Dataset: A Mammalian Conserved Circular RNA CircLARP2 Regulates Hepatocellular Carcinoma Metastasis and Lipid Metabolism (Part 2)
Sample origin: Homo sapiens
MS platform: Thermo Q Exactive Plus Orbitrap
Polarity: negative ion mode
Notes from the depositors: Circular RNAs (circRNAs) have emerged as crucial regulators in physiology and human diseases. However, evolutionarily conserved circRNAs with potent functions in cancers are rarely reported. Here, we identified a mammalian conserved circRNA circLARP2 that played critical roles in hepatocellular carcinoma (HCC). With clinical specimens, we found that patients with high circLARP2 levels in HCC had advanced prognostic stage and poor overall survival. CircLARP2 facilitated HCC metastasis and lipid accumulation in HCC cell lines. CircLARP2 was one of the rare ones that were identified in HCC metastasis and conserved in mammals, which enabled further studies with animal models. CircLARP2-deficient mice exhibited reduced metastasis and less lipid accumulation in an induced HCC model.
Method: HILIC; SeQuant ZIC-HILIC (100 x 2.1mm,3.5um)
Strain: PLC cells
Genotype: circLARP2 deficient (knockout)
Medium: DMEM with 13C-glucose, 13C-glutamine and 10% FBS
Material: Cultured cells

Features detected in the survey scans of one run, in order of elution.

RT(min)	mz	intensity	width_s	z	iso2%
0.58	784.828	2.2e5	2	-	-
0.58	885.310	2.1e5	1	2	-
0.58	119.035	2.0e5	9	-	-
0.58	614.827	1.9e5	2	-	-
0.58	873.811	1.8e5	2	-	-
0.58	965.800	1.8e5	2	-	-
0.58	554.857	1.7e5	1	-	-
0.58	443.897	1.4e5	2	-	-
0.58	484.870	9.4e5	2	-	-
0.58	979.304	5.8e5	1	2	-
0.58	809.336	5.2e5	1	-	-
0.58	622.844	3.5e5	1	-	-
0.58	196.947	2.5e5	1	-	-
0.58	803.820	2.0e5	2	-	-
0.58	664.828	1.7e5	2	-	-
0.59	861.933	9.3e5	1	-	-
0.59	929.922	8.6e5	1	-	-
0.59	761.965	7.7e5	1	-	-
0.59	469.982	4.9e5	1	-	-
0.59	128.959	2.9e5	2	-	-
0.59	222.049	1.9e5	2	-	-
0.59	326.000	5.1e5	1	-	-
0.59	394.935	3.2e5	1	-	-
0.60	122.985	9.2e5	2	-	-
0.60	305.111	6.8e5	1	-	-
0.60	130.062	5.6e5	2	-	-
0.60	217.043	5.1e5	1	-	-
0.60	191.995	5.1e5	1	-	-
0.60	170.034	4.6e5	2	-	-
0.60	324.130	4.1e5	1	-	-
0.60	302.101	3.8e5	1	-	-
0.60	105.038	2.0e5	2	-	-
0.60	220.871	7.5e5	1	-	-
0.60	369.078	7.1e5	1	-	-
0.60	126.881	7.0e5	1	-	-
0.60	188.021	6.9e5	1	-	-
0.60	347.096	5.9e5	2	-	-
0.60	178.006	4.4e5	1	-	-
0.60	134.047	3.5e5	1	-	-
0.60	323.108	3.0e5	2	-	-
0.60	193.018	2.5e5	2	-	-
0.60	164.038	2.2e5	2	-	-
0.61	391.911	9.3e5	1	-	-
0.61	127.870	8.5e5	2	-	-
0.61	328.756	8.3e5	1	-	-
0.61	212.839	7.9e5	1	-	-
0.61	206.011	7.5e5	1	-	-
0.61	451.867	6.5e5	1	-	-
0.61	284.775	6.4e5	1	-	-
0.61	154.881	6.2e5	1	-	-
0.61	325.114	6.2e5	2	-	-
0.61	395.905	6.1e5	1	-	-
0.61	246.977	5.7e5	1	-	-
0.61	134.037	5.4e5	3	-	-
0.61	231.997	5.2e5	1	-	-
0.61	414.069	5.1e5	1	-	-
0.61	472.029	5.0e5	1	-	-
0.61	210.015	5.0e5	1	-	-
0.61	221.060	4.9e5	3	-	-
0.61	442.677	4.6e5	1	-	-
0.61	386.715	4.3e5	1	-	-
0.61	225.986	4.2e5	1	-	-
0.61	204.004	4.1e5	1	-	-
0.61	473.848	4.1e5	1	-	-
0.61	194.002	4.1e5	1	-	-
0.61	169.834	3.9e5	2	-	-
0.61	167.836	3.9e5	1	-	-
0.61	286.772	3.7e5	1	-	-
0.61	449.870	3.7e5	1	-	-
0.61	446.671	3.6e5	1	-	-
0.61	519.015	3.5e5	1	-	-
0.61	504.629	3.4e5	1	-	-
0.61	304.935	3.3e5	1	-	-
0.61	330.754	3.2e5	1	-	-
0.61	215.984	3.1e5	1	-	-
0.61	517.018	3.0e5	1	-	-
0.61	243.042	3.0e5	2	-	-
0.61	154.027	2.8e5	3	-	-
0.61	408.873	2.7e5	1	-	-
0.61	330.997	2.6e5	1	-	-
0.61	272.007	2.5e5	1	-	-
0.61	576.974	2.5e5	1	-	-
0.61	260.998	2.4e5	3	-	-
0.61	117.049	2.2e5	1	-	-
0.61	459.060	2.2e5	1	-	-
0.61	335.950	2.1e5	1	-	-
0.61	248.974	2.1e5	1	-	-
0.61	324.111	2.1e5	2	-	-
0.61	275.017	2.0e5	1	-	-
0.61	591.763	1.9e5	1	-	-
0.61	394.027	1.8e5	2	-	-
0.61	334.128	1.7e5	2	-	-
0.61	275.994	1.7e5	2	-	-
0.61	222.063	1.6e5	2	-	-
0.61	182.043	1.6e5	2	-	-
0.61	322.104	1.5e5	2	-	-
0.61	224.070	1.4e5	2	-	-
0.61	242.080	7.5e5	2	-	-
0.61	130.042	6.9e5	3	-	-
0.61	295.082	6.9e5	2	-	-
0.61	128.035	6.6e5	3	-	-
0.61	251.063	5.8e5	3	-	-
0.61	104.063	5.6e5	3	-	-
0.61	145.062	5.2e5	2	-	-
0.61	452.079	4.7e5	2	1	-
0.61	292.072	4.4e5	2	-	-
0.61	154.062	4.3e5	3	-	-
0.61	282.778	4.1e5	1	-	-
0.61	108.902	4.0e5	2	-	-
0.61	226.002	3.9e5	1	-	-
0.61	248.053	3.6e5	4	-	-
0.61	183.963	2.9e5	1	-	-
0.61	379.082	2.5e5	2	-	-
0.61	126.003	2.5e5	2	-	-
0.61	102.056	2.3e5	3	-	-
0.61	195.051	2.3e5	2	-	-
0.61	298.059	2.2e5	1	-	-
0.61	152.059	2.2e5	2	-	-
0.61	411.027	2.2e5	2	-	-
0.61	217.048	2.1e5	2	-	-
0.61	280.141	2.1e5	3	-	-
0.61	333.953	2.0e5	1	-	-
0.61	730.094	1.9e5	2	-	-
0.61	296.038	1.9e5	1	-	-
0.61	489.126	1.8e5	3	-	-
0.61	221.053	1.8e5	2	-	-
0.62	409.031	6.8e5	2	-	-
0.62	377.085	6.6e5	2	-	-
0.62	410.035	5.1e5	3	1	28
0.62	153.067	5.0e5	2	-	-
0.62	531.103	2.4e5	3	-	-
0.62	258.056	2.3e5	2	-	-
0.62	184.038	2.2e5	2	-	-
0.62	388.029	1.7e5	2	-	-
0.62	282.131	1.5e5	3	-	-
0.62	256.059	8.7e5	2	-	-
0.62	262.079	7.6e5	2	1	33
0.62	138.860	4.9e5	3	-	-
0.62	245.043	4.3e5	3	-	-
0.62	266.083	3.8e5	2	-	-
0.62	428.090	3.5e5	3	-	-
0.62	201.071	3.5e5	2	-	-
0.62	110.899	3.4e5	2	-	-
0.62	487.118	3.4e5	3	-	-
0.62	132.030	2.8e5	3	-	-
0.62	258.066	2.6e5	1	-	-
0.62	176.836	2.5e5	3	-	-
0.62	404.014	2.4e5	2	-	-
0.62	297.079	2.1e5	2	-	-
0.62	242.955	1.8e5	1	-	-
0.62	703.095	1.4e5	2	-	-
0.62	197.022	1.4e5	2	-	-
0.62	157.037	1.4e5	1	-	-
0.62	330.071	7.9e5	3	-	-
0.62	284.138	4.3e5	3	-	-
0.62	322.044	3.4e5	4	-	-
0.62	139.043	2.5e5	2	-	-
0.62	142.051	2.3e5	4	-	-
0.62	170.833	2.0e5	2	-	-
0.62	139.984	1.9e5	2	-	-
0.62	166.051	1.5e5	2	-	-
0.63	174.839	5.5e5	3	-	-
0.63	429.094	4.5e5	3	-	-
0.63	329.068	3.9e5	3	-	-
0.63	308.099	3.6e5	4	-	-
0.63	389.014	2.4e5	3	-	-
0.63	328.064	2.0e5	5	-	-
0.63	236.040	1.7e5	1	-	-
0.63	486.115	1.4e5	2	-	-
0.63	354.082	8.3e5	4	1	-
0.63	550.087	4.7e5	5	-	-
0.63	708.112	2.1e5	4	-	-
0.63	672.136	2.1e5	6	1	-
0.63	586.064	2.1e5	3	1	-
0.63	319.135	1.7e5	5	-	-
0.63	216.018	1.7e5	4	-	-
0.63	547.077	1.6e5	2	-	-
0.64	349.066	8.7e5	4	-	-
0.64	348.062	7.1e5	5	-	-
0.64	168.066	6.0e5	2	-	-
0.64	174.016	5.5e5	6	-	-
0.64	172.842	4.9e5	3	-	-
0.64	545.071	3.5e5	4	1	-
0.64	178.073	2.8e5	2	-	-
0.64	153.868	2.5e5	4	-	-
0.64	175.063	2.3e5	1	-	-
0.64	327.061	2.1e5	4	-	-
0.64	159.059	1.4e5	2	-	-
0.64	203.799	8.4e5	6	-	-
0.64	288.059	7.7e5	2	-	-
0.64	307.083	6.3e5	2	-	-
0.64	179.077	4.8e5	2	-	-
0.64	327.042	4.4e5	6	-	-
0.64	177.070	4.4e5	2	-	-
0.64	249.082	4.3e5	2	-	-
0.64	308.086	4.2e5	2	-	-
0.64	171.006	3.5e5	6	-	-
0.64	302.066	3.1e5	2	-	-
0.64	335.049	2.8e5	2	-	-
0.64	296.056	2.8e5	7	-	-
